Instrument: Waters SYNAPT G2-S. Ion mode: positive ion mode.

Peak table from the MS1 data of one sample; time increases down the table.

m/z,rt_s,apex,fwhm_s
182.067,120,6.6e2,6
766.213,120,5.6e2,9
873.198,120,5.0e2,9
356.042,120,4.4e2,6
1059.203,120,5.1e2,3
947.210,120,4.8e2,5
613.135,121,8.9e2,16
503.067,121,5.8e2,16
515.195,121,4.7e2,26
538.129,121,5.4e2,5
1132.215,121,5.3e2,4
1058.218,122,8.3e2,11
537.117,122,6.1e2,5
910.177,122,7.5e2,4
340.991,122,5.3e2,27
766.208,125,5.9e2,12
614.139,127,5.3e2,8
836.170,127,7.5e2,8
985.194,128,4.7e2,14
1132.228,128,8.3e2,7
158.000,129,5.4e2,40
114.885,129,8.6e2,23
124.078,129,5.6e2,21
182.067,130,6.5e2,4
551.589,130,8.3e2,3
542.524,130,8.3e2,17
80.942,130,7.6e2,13
530.487,130,7.2e2,11
422.439,130,6.2e2,21
522.556,130,6.1e2,4
543.526,130,4.8e2,8
528.471,130,5.9e2,12
394.412,130,4.6e2,3
1132.216,131,6.9e2,3
398.637,131,4.8e2,6
551.587,133,8.9e2,14
366.380,133,7.2e2,12
154.075,133,6.4e2,26
571.559,133,6.0e2,10
74.925,133,5.6e2,13
139.112,134,4.4e2,10
356.044,134,4.7e2,7
1058.215,134,7.8e2,14
472.414,134,4.6e2,12
876.195,134,4.4e2,5
429.055,136,7.2e2,9
389.367,138,5.5e2,6
836.179,140,6.8e2,7
322.715,140,4.8e2,14
269.282,140,5.7e2,9
230.233,140,4.8e2,9
256.945,141,5.8e2,21
326.708,141,5.0e2,11
332.932,141,4.4e2,7
688.153,141,4.9e2,4
332.961,142,5.4e2,5
332.899,142,5.2e2,8
340.685,142,4.7e2,14
332.988,143,4.8e2,4
346.320,144,7.4e2,9
117.946,144,4.6e2,14
538.121,144,8.4e2,16
910.177,144,5.5e2,2
1132.210,145,4.3e2,10
688.146,146,8.4e2,26
114.885,146,7.2e2,6
516.201,146,6.2e2,18
332.955,146,5.9e2,5
332.924,146,4.5e2,14
1132.225,146,7.4e2,1
332.879,146,5.9e2,3
333.033,146,5.5e2,10
307.105,146,4.6e2,2
332.966,147,6.6e2,12
332.907,147,5.2e2,4
332.555,147,4.6e2,15
332.949,148,6.7e2,8
332.972,148,6.0e2,8
285.312,148,5.3e2,4
332.938,148,5.1e2,7
874.193,151,5.4e2,6
374.313,151,4.9e2,7
948.217,151,4.6e2,7
332.831,151,5.6e2,8
332.278,154,5.7e2,20
429.055,154,5.4e2,8
1132.212,154,4.9e2,7
983.210,154,8.4e2,3
376.328,154,6.8e2,6
346.283,155,9.0e2,6
751.166,155,7.5e2,3
762.166,156,7.8e2,3
614.133,156,5.8e2,7
1131.237,158,7.9e2,3
333.024,159,5.2e2,2
80.942,160,7.3e2,35
1130.240,160,6.4e2,4
364.293,160,5.6e2,14
762.147,160,5.3e2,2
285.315,160,8.4e2,4
327.359,160,4.9e2,8
324.711,161,5.1e2,15
332.279,161,4.9e2,7
332.919,161,4.6e2,9
114.884,161,7.4e2,16
613.140,165,6.8e2,8
332.273,166,4.4e2,11
332.886,166,4.4e2,2
1057.219,167,9.1e2,12
333.038,167,4.9e2,8
1132.231,167,7.4e2,4
910.189,167,6.4e2,16
280.075,167,6.3e2,9
114.884,168,7.8e2,14
332.924,169,4.4e2,6
96.915,170,8.2e2,22
836.177,171,7.3e2,11
124.015,171,4.6e2,4
752.183,171,8.2e2,5
1056.191,174,5.7e2,4
551.589,174,6.7e2,14
170.116,174,5.6e2,1
268.243,174,4.5e2,2
153.102,174,4.4e2,10
836.173,175,7.3e2,2
402.376,175,5.8e2,16
1057.232,175,4.9e2,4
332.815,175,4.5e2,2
460.442,176,9.1e2,9
151.087,179,5.9e2,5
542.524,180,5.3e2,3
422.438,181,4.5e2,4
570.559,181,5.8e2,7
1056.227,183,8.2e2,4
332.963,183,5.5e2,4
910.197,185,4.6e2,4
332.279,185,4.6e2,14
332.993,185,4.4e2,4
1132.218,185,7.2e2,4
836.173,185,7.9e2,15
333.015,185,4.5e2,11
910.185,187,8.9e2,19
355.045,188,6.1e2,3
340.684,188,5.3e2,18
388.363,188,7.7e2,7
551.582,188,5.6e2,5
117.946,188,4.3e2,8
836.160,188,5.5e2,3
376.327,188,4.4e2,7
340.991,188,4.4e2,3
516.199,188,5.8e2,16
516.204,192,5.7e2,7
571.557,195,4.4e2,15
503.068,195,5.4e2,16
984.194,195,8.1e2,6
1132.227,195,6.0e2,10
984.206,196,6.3e2,8
551.590,197,7.3e2,11
285.315,197,5.8e2,5
688.149,197,5.5e2,9
114.884,198,7.9e2,21
402.378,198,6.8e2,23
1058.211,198,5.6e2,12
384.664,198,5.1e2,2
763.155,198,4.9e2,2
570.547,198,4.7e2,4
1054.201,199,8.0e2,4
208.081,202,5.1e2,18
194.104,207,6.8e2,8
488.474,208,5.0e2,9
1058.217,208,6.4e2,3
307.104,208,5.1e2,20
302.083,208,4.6e2,1
1131.213,209,6.0e2,1
202.164,209,4.6e2,23
230.233,211,4.8e2,6
346.284,212,5.4e2,6
910.191,212,7.5e2,5
182.067,212,6.8e2,1
909.178,212,8.0e2,2
570.554,212,7.0e2,22
1058.207,212,5.9e2,4
538.123,215,7.4e2,29
551.589,216,7.0e2,11
151.086,218,7.1e2,6
947.213,218,5.3e2,4
873.194,218,4.6e2,8
158.000,218,4.6e2,35
153.101,219,5.3e2,4
112.079,219,5.2e2,10
522.558,219,4.4e2,10
1130.241,219,7.3e2,4
147.001,220,5.7e2,5
194.105,221,8.5e2,3
1058.209,222,6.7e2,4
570.554,222,6.1e2,14
269.077,224,6.5e2,7
836.181,224,5.0e2,5
984.200,225,7.0e2,26
340.992,225,4.6e2,3
332.984,225,4.4e2,6
911.180,226,5.1e2,4
836.161,226,4.6e2,11
253.099,226,7.0e2,13
402.378,226,6.1e2,8
488.472,226,4.3e2,11
1057.221,228,9.0e2,2
909.170,228,5.8e2,3
332.914,228,4.6e2,3
332.899,228,4.4e2,3
114.885,228,7.5e2,11
324.711,228,5.1e2,6
332.279,228,4.7e2,7
382.665,228,4.6e2,17
285.316,228,6.0e2,3
240.212,228,5.9e2,1
324.123,228,4.4e2,3
429.055,229,7.5e2,9
388.363,229,7.8e2,22
115.949,229,6.5e2,8
910.194,229,5.9e2,5
503.069,229,5.9e2,11
1130.211,230,7.7e2,4
226.090,230,6.4e2,5
151.087,232,5.7e2,8
177.100,232,5.3e2,7
515.195,234,4.4e2,7
874.199,237,4.4e2,3
752.167,238,5.3e2,9
613.138,238,8.7e2,5
327.356,238,5.6e2,8
488.471,238,4.9e2,9
538.122,238,8.2e2,17
124.078,238,5.3e2,10
710.150,239,7.4e2,8
530.489,239,5.1e2,4
332.942,240,4.6e2,4
208.081,240,6.0e2,8
910.188,242,8.2e2,15
388.363,242,7.0e2,17
909.176,242,8.1e2,6
614.133,243,4.8e2,6
1058.211,243,8.4e2,6
150.091,247,5.3e2,7
836.164,248,7.2e2,10
762.162,248,6.9e2,9
80.942,250,6.1e2,18
349.304,250,4.5e2,2
836.173,252,7.7e2,5
910.173,252,5.7e2,2
112.079,252,4.9e2,3
177.101,252,4.8e2,2
346.319,252,4.8e2,5
114.885,252,5.3e2,22
488.472,252,5.1e2,3
192.110,253,6.1e2,3
327.356,255,5.1e2,10
530.488,255,4.6e2,11
687.138,255,7.4e2,2
402.379,255,7.3e2,16
688.151,255,6.6e2,10
948.212,255,4.5e2,9
338.136,255,4.5e2,5
215.239,255,4.8e2,5
154.074,255,5.1e2,8
151.087,259,5.5e2,6
112.079,259,5.4e2,6
150.091,259,5.0e2,5
488.476,260,5.3e2,4
503.067,262,4.7e2,9
115.949,263,7.9e2,10
242.267,263,7.0e2,4
346.283,263,5.9e2,7
910.185,263,5.5e2,14
1058.211,265,7.1e2,15
139.993,265,5.9e2,6
570.548,268,5.6e2,8
551.589,269,7.1e2,11
355.042,269,8.1e2,14
836.171,269,7.1e2,6
538.120,269,6.6e2,1
128.109,269,4.9e2,17
570.555,270,6.5e2,6
948.215,272,5.8e2,4
874.199,272,5.5e2,5
1129.215,273,5.1e2,6
192.110,273,4.7e2,5
151.087,274,4.7e2,3
112.079,274,4.4e2,6
280.076,275,6.4e2,7
984.188,276,5.3e2,7
613.134,276,4.4e2,5
538.126,276,4.4e2,10
761.171,278,6.8e2,3
910.183,279,7.2e2,7
240.213,279,7.5e2,11
710.151,279,5.6e2,11
1132.217,279,4.3e2,4
208.078,280,4.6e2,2
241.256,280,8.7e2,3
1132.231,280,5.0e2,3
1129.239,280,7.6e2,2
752.181,280,7.6e2,7
139.993,281,4.5e2,2
983.211,281,5.2e2,3
1058.211,282,6.1e2,4
762.153,282,7.3e2,8
346.320,282,4.3e2,3
1130.228,282,8.4e2,25
332.277,282,5.5e2,5
835.187,282,4.4e2,2
1054.199,283,4.4e2,7
150.091,286,7.4e2,7
1131.226,286,7.0e2,5
112.079,286,6.3e2,4
138.092,286,6.2e2,4
151.086,286,6.2e2,6
983.203,289,8.3e2,3
1129.228,289,8.0e2,10
280.075,289,6.0e2,6
678.430,289,4.6e2,3
687.141,290,4.6e2,7
1058.211,290,4.4e2,2
285.312,292,8.3e2,34
542.521,292,4.9e2,3
710.152,292,4.8e2,3
242.268,292,8.0e2,3
762.159,292,6.2e2,18
402.378,292,5.4e2,6
688.149,292,4.3e2,3
1128.228,293,8.1e2,10
1055.225,293,6.8e2,4
355.044,293,5.9e2,13
687.157,293,5.8e2,9
1131.215,293,5.0e2,9
515.194,293,4.5e2,8
908.199,293,6.1e2,3
762.168,293,4.7e2,2
1057.204,295,8.0e2,3
980.187,295,7.0e2,2
949.216,296,4.6e2,6
346.318,296,4.5e2,8
139.991,298,4.8e2,5
242.265,298,8.6e2,9
1058.215,298,6.5e2,9
150.091,301,4.9e2,5
1130.218,301,5.0e2,6
835.181,302,7.7e2,3
836.169,302,5.6e2,5
983.198,302,8.2e2,9
710.150,302,4.9e2,2
488.470,302,5.1e2,10
948.211,303,4.5e2,8
516.505,303,4.5e2,5
570.552,303,6.3e2,6
910.184,305,5.6e2,12
242.267,305,6.6e2,8
1128.234,305,5.2e2,5
874.196,306,5.0e2,3
269.079,306,5.4e2,5
355.041,306,4.3e2,4
947.214,306,4.7e2,3
984.193,306,4.5e2,22
570.554,307,7.1e2,3
536.123,307,6.2e2,8
1057.203,308,5.8e2,4
752.165,308,4.4e2,6
835.175,309,8.3e2,7
516.199,309,4.5e2,7
327.356,310,4.8e2,6
551.588,310,6.0e2,5
611.135,311,7.7e2,5
240.214,311,6.1e2,9
687.152,311,5.5e2,6
686.134,311,4.8e2,5
687.137,314,4.5e2,4
124.015,315,4.4e2,7
376.327,315,5.2e2,13
1057.210,316,7.0e2,13
139.992,316,6.1e2,11
981.209,318,8.3e2,2
286.288,318,5.2e2,5
710.150,318,4.6e2,5
551.584,318,4.8e2,3
1131.219,319,4.5e2,14
949.211,319,4.5e2,3
516.500,319,8.1e2,3
1129.232,319,6.1e2,5
422.438,319,4.6e2,3
983.188,320,5.9e2,1
762.160,320,5.5e2,12
376.329,320,5.5e2,2
1130.236,320,5.6e2,4
1130.227,321,6.8e2,11
910.191,323,6.5e2,8
269.078,323,4.6e2,9
327.358,323,4.5e2,4
570.553,324,6.2e2,18
611.137,327,6.1e2,8
909.195,329,6.4e2,6
